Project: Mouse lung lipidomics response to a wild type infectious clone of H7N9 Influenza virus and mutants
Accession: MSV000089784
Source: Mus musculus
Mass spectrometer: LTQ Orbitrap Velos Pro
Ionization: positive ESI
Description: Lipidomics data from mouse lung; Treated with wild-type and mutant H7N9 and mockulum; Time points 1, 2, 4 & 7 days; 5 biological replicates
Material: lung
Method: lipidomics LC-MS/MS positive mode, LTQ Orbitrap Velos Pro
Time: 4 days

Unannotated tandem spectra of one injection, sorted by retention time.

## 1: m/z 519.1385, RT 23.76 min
149.0448  721, 167.0553  141, 221.0831  121, 223.0629  95, 281.0511  820, 299.0620  999, 341.0164  105, 344.9760  343, 359.0287  135, 415.0376  177

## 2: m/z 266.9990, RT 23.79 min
250.9672  19, 266.9991  999

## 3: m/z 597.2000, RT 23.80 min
339.3173  133, 367.4146  154, 455.3712  122, 456.4413  999, 505.1664  115, 541.3083  253, 552.4737  115, 579.5927  220, 580.4823  119, 581.1343  116

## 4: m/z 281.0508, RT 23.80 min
265.0198  127, 266.9990  29, 281.0513  999

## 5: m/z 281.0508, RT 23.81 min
179.1455  62, 193.1933  62, 207.1435  81, 221.1420  275, 235.2283  108, 237.1278  67, 239.0894  59, 253.3030  53, 263.1964  999, 264.1706  80

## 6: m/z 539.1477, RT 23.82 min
282.0682  113, 283.0213  82, 284.1100  88, 479.2433  64, 493.4789  61, 494.4601  118, 506.1942  262, 520.5847  151, 521.4625  437, 522.1890  999

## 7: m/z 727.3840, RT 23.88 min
116.8715  63, 184.0732  999, 185.0767  138, 278.8280  64, 319.8672  82, 378.3902  64, 458.8635  61, 552.3226  71, 607.5646  135, 629.5543  92

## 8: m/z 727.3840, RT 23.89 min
184.0555  253, 586.5953  262, 607.6564  277, 629.6835  796, 667.4734  427, 668.5590  429, 669.4688  511, 682.4495  113, 683.4855  119, 709.3512  999

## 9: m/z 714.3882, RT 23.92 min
181.0260  56, 184.0732  132, 245.0933  45, 283.1093  74, 313.1198  188, 369.1827  600, 383.1982  26, 557.2059  441, 613.2686  999, 669.3312  651

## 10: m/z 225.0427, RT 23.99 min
123.0565  33, 137.0785  29, 141.0626  21, 165.2087  38, 179.1246  46, 183.0439  107, 189.1874  35, 197.1012  48, 207.0649  285, 208.9318  999

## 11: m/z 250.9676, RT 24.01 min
117.0572  134, 123.0932  184, 175.1419  252, 191.1509  93, 193.0906  68, 205.1631  103, 207.1415  79, 209.0784  94, 233.1913  999, 234.0958  81

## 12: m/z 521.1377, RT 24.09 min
280.9911  233, 281.9732  110, 282.9818  308, 416.9280  16, 475.4012  23, 476.3318  17, 502.4744  34, 503.3598  61, 505.0381  999, 505.9287  17

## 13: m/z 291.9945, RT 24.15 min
59.0004  115, 131.0043  159, 151.1720  127, 204.2550  143, 231.7327  209, 233.1785  316, 247.0833  326, 273.2915  229, 274.2336  999, 275.1792  556

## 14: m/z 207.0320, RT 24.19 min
125.0711  387, 164.9301  30, 176.9818  9, 178.9641  30, 179.1431  8, 190.9999  21, 192.9797  26, 195.0354  9, 196.9753  67, 207.0322  999

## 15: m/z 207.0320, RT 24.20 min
114.0364  98, 125.0722  386, 137.1312  267, 149.1136  99, 151.0549  159, 161.0736  138, 165.1515  427, 189.1176  999, 192.9569  520, 204.0007  246

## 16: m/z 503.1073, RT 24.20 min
149.0450  999, 167.0555  189, 221.0844  205, 281.0515  637, 299.0621  765, 326.9661  131, 341.0182  140, 344.9766  475, 359.0291  205, 415.0369  362

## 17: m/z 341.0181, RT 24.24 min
266.3109  345, 267.2165  298, 281.2308  302, 285.2518  214, 299.2816  350, 322.2299  349, 323.2427  999, 324.1367  204, 325.0097  539, 326.0465  414

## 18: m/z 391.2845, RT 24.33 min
113.0850  305, 148.9331  837, 166.9533  181, 261.0289  193, 279.0558  999, 294.3027  26, 328.1359  18, 346.1793  29, 373.1924  122, 374.2535  18

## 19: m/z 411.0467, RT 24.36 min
217.0179  999, 312.3627  64, 327.0782  88

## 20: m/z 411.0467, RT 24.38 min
216.9637  999, 351.0379  27, 355.2123  14, 366.2797  20, 367.2729  24, 369.1271  21, 392.4482  36, 393.1564  99, 394.2852  13, 395.1392  21

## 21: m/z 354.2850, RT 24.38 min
103.0754  728, 119.0703  33, 163.1325  36, 266.9987  176, 268.9788  39, 285.0095  999, 295.1927  19, 313.2041  12, 339.0377  27

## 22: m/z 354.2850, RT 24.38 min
103.0335  999, 175.0377  682, 266.9568  949, 285.0254  83, 295.2894  79, 309.3268  33, 313.1722  95, 336.3105  98, 337.2850  335, 339.1939  62

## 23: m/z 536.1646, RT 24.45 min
149.0449  450, 167.0553  90, 221.0844  126, 281.0512  823, 299.0619  999, 341.0179  109, 344.9765  136, 359.0285  150, 415.0367  658, 503.1077  103

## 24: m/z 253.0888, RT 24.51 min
123.1029  54, 151.0459  56, 177.0298  46, 193.0274  195, 195.0250  302, 197.2072  56, 207.2127  147, 211.0191  737, 225.2744  58, 235.1578  999

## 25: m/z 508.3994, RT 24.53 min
148.9731  19, 288.9607  24, 307.1065  370, 367.3337  29, 371.0483  27, 421.3206  28, 445.2446  999, 463.2195  397, 490.3902  71, 491.3701  27

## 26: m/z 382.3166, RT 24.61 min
100.1112  66, 103.0754  999, 113.9249  39, 121.0890  46, 253.9484  39, 333.2917  39, 349.0390  45

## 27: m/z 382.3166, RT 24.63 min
103.0546  999, 174.9992  552, 322.2475  83, 323.2464  60, 337.1783  376, 341.2605  62, 346.3212  44, 347.2580  51, 364.1999  449, 365.2769  147

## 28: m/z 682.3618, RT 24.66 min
100.1124  29, 184.0733  171, 194.0208  47, 341.3019  38, 393.0893  29, 449.2399  25, 497.3828  37, 525.1782  165, 581.2415  999, 637.3033  513

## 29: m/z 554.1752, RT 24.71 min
413.3578  242, 473.4816  248, 491.3612  833, 493.0483  117, 508.3773  183, 509.3528  999, 510.4510  890, 535.4014  301, 536.4109  541, 537.4624  995

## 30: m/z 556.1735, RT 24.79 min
475.4260  336, 492.3121  162, 493.4430  999, 498.2651  140, 510.4267  297, 511.4022  724, 512.4349  215, 537.4505  166, 538.3924  904, 539.3491  660

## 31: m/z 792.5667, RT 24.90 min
605.6464  128, 606.6272  187, 607.5880  999, 608.4849  30, 651.5312  70, 729.6863  24, 760.4186  24, 774.5575  133, 783.5763  36, 792.5673  61

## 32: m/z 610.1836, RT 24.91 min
149.0448  453, 184.0732  307, 221.0842  460, 239.0946  240, 266.9985  171, 281.0509  323, 285.0096  999, 299.0616  408, 355.0697  699, 400.9843  243

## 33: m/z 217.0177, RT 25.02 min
147.1422  178, 154.9616  450, 157.0952  764, 159.1914  135, 161.0941  175, 173.0555  699, 175.9135  999, 189.1105  220, 199.1576  582, 200.1935  264

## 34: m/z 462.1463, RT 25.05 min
100.0296  63, 155.1665  43, 355.0844  48, 381.1808  67, 399.3026  84, 417.2358  89, 443.3498  59, 444.4255  304, 445.0962  999, 445.7337  65

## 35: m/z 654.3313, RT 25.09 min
341.2783  85, 469.2777  218, 513.4536  120, 556.3779  101, 573.5280  97, 591.5482  228, 594.3267  65, 609.3990  157, 636.3366  460, 637.2902  999

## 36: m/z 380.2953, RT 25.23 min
212.1051  31, 268.1064  999, 269.1541  61, 321.1827  121, 324.1982  638, 325.2347  67, 335.2638  87, 339.1131  392, 362.3072  130, 363.3383  63

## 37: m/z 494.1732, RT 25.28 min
293.2231  98, 431.3249  337, 434.2208  73, 445.0621  211, 448.2575  76, 449.3636  999, 459.1672  72, 475.4842  131, 476.3442  570, 477.3835  236

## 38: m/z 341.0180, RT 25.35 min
91.0575  10, 324.9869  358, 326.9659  6, 341.0181  999

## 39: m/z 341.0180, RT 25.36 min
215.0832  37, 243.1065  46, 253.1949  41, 267.1675  38, 281.2675  60, 285.1019  58, 299.2539  44, 323.2802  126, 324.9430  999, 326.0281  249

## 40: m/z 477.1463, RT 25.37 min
291.2729  113, 329.1215  88, 341.3479  279, 372.2194  80, 373.1860  191, 389.1804  136, 417.2729  128, 442.1074  135, 459.1824  999, 460.4276  671

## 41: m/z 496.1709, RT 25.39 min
184.0540  153, 425.3475  73, 433.4833  122, 435.4756  36, 438.3366  39, 447.1296  220, 451.3476  195, 452.3670  35, 478.3177  999, 479.3203  146

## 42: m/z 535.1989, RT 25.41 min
341.1280  360, 405.2912  120, 458.3129  139, 472.2812  147, 475.3991  217, 490.2392  144, 516.5291  232, 517.4143  999, 518.2661  142, 526.8319  104

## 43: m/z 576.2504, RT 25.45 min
308.1103  481, 386.4006  249, 392.3369  203, 418.4063  234, 445.1705  543, 481.2639  204, 531.5175  271, 557.8097  383, 558.5348  999, 559.4265  717

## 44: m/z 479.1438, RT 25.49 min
380.2729  206, 419.3593  430, 421.1777  408, 423.1933  180, 434.0339  696, 434.7390  170, 443.3902  154, 460.7646  437, 461.5175  999, 462.4901  272

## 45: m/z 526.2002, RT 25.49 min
341.3709  15, 375.1424  24, 447.0898  26, 448.1126  127, 449.1094  999, 463.4005  42, 481.3393  79, 507.3985  50, 508.3074  125, 509.4607  17

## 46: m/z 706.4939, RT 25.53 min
184.0160  999, 521.4596  69, 565.4821  182, 648.5367  221, 661.5399  56, 662.6215  36, 670.4329  39, 674.5020  30, 688.4476  151, 689.5216  33

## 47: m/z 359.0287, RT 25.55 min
271.0751  236, 296.1937  179, 299.0226  231, 301.2473  123, 313.1705  266, 314.1921  754, 315.1616  152, 317.1187  173, 341.2231  999, 342.2327  316

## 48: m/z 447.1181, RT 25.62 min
149.0450  383, 151.0416  120, 167.0556  76, 326.9799  95, 341.0160  160, 342.0175  119, 343.0158  693, 359.0292  193, 360.0290  139, 361.0263  999

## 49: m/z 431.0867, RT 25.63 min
311.3163  32, 319.0016  12, 320.9905  25, 341.0466  208, 342.0493  289, 343.0571  999, 361.0251  21, 415.0917  14

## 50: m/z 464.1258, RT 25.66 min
113.0452  53, 123.0940  52, 313.2311  141, 401.3009  62, 404.4485  59, 419.3409  498, 428.2505  59, 445.4864  199, 446.3921  445, 447.1399  999

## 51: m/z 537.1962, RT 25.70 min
149.0447  773, 150.0430  137, 281.0512  630, 282.0514  736, 299.0617  822, 300.0618  999, 345.9765  279, 360.0299  217, 415.0365  206, 416.0369  640

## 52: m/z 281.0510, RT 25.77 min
123.1330  48, 125.0801  58, 183.1964  44, 207.1089  44, 221.0856  196, 223.0338  62, 239.1475  77, 245.1293  178, 263.1465  999, 264.2675  75

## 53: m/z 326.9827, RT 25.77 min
98.9844  13, 310.9638  12, 311.9603  8, 326.9848  999

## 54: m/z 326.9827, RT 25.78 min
174.8719  73, 250.9184  999, 253.1486  59, 267.1412  58, 281.1141  30, 282.9998  34, 291.2126  27, 308.2307  34, 309.2124  170, 311.1414  21

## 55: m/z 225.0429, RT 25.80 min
137.1227  60, 151.1736  70, 165.0683  81, 179.1874  139, 183.0358  196, 189.1791  69, 207.0830  697, 208.2263  70, 208.9626  999, 209.8030  74

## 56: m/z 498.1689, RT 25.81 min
417.3104  213, 421.3701  130, 435.4283  970, 440.1678  126, 449.1227  162, 452.4236  218, 453.3376  999, 456.2885  126, 480.2812  880, 481.4073  589

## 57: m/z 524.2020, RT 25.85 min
104.1071  512, 124.9999  34, 184.0731  999, 201.1578  62, 215.9774  45, 341.0113  51, 341.3070  39, 361.0264  61, 445.1079  47, 506.3624  100

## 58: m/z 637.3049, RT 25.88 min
147.1169  34, 165.0309  31, 184.0732  105, 337.0233  117, 353.1872  117, 393.0863  298, 469.1168  71, 525.1787  381, 581.2408  779, 637.3029  999

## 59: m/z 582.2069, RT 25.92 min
223.0384  34, 355.0954  51, 371.0620  999, 371.8159  27, 441.3218  74, 519.1641  292, 526.1795  108, 537.1876  91, 564.4527  57, 565.4638  34

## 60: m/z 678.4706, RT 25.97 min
183.9953  999, 493.4550  52, 537.4948  34, 580.5458  21, 615.5032  19, 620.3893  19, 633.5000  24, 634.4269  32, 660.3743  135, 661.5600  101
